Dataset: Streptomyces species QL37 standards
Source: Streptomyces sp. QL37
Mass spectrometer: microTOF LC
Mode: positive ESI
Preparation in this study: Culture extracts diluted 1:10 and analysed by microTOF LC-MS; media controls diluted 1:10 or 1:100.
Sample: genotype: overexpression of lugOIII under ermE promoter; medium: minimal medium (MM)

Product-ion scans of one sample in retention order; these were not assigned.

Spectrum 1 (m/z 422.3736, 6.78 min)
strong (>30%): 422.3752
medium (5-30%): 336.2649 148.1189 420.3716 337.2711
weak (<5%): 131.0832 419.2676

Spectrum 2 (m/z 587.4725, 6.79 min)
strong (>30%): 585.4496
medium (5-30%): 521.4227 584.4398 321.1116 529.3784 530.3781 485.3621 135.0459 279.0975 522.4337

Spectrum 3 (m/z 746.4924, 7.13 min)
strong (>30%): 495.2639 551.3293 439.2053 607.3903 496.2695 552.3332
medium (5-30%): 608.3911 383.1448 440.2015 664.4680

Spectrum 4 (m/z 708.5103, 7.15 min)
strong (>30%): 495.2643 551.3330 607.3883 552.3321
medium (5-30%): 496.2687 439.2081 608.3826 663.4563 383.1383 440.1988

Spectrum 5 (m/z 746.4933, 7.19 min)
strong (>30%): 495.2678 551.3323 496.2733
medium (5-30%): 607.3926 439.2056 552.3325 608.3991 440.2070 383.1425
weak (<5%): 663.4558

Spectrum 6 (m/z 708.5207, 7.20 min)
strong (>30%): 495.2648 551.3280 552.3374 607.3958 496.2698
medium (5-30%): 439.2031 608.3920 663.4596 383.1383 609.4015

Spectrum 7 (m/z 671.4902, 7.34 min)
strong (>30%): 511.3756 512.3766
medium (5-30%): 257.1530 669.4270 483.3789 669.9288 567.4412 517.4558 611.4586 585.4489

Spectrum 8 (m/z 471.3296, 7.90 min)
strong (>30%): 471.3282
medium (5-30%): 269.1495

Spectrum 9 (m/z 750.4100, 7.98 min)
strong (>30%): 709.3849 710.3860 711.3837
medium (5-30%): 712.3804 747.2515 747.5056
weak (<5%): 693.3538

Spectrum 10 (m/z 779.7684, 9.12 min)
strong (>30%): 779.7723 776.9178 777.1205 777.3221 777.5173 776.7181
medium (5-30%): 777.7059 777.8989 482.3122 765.1190
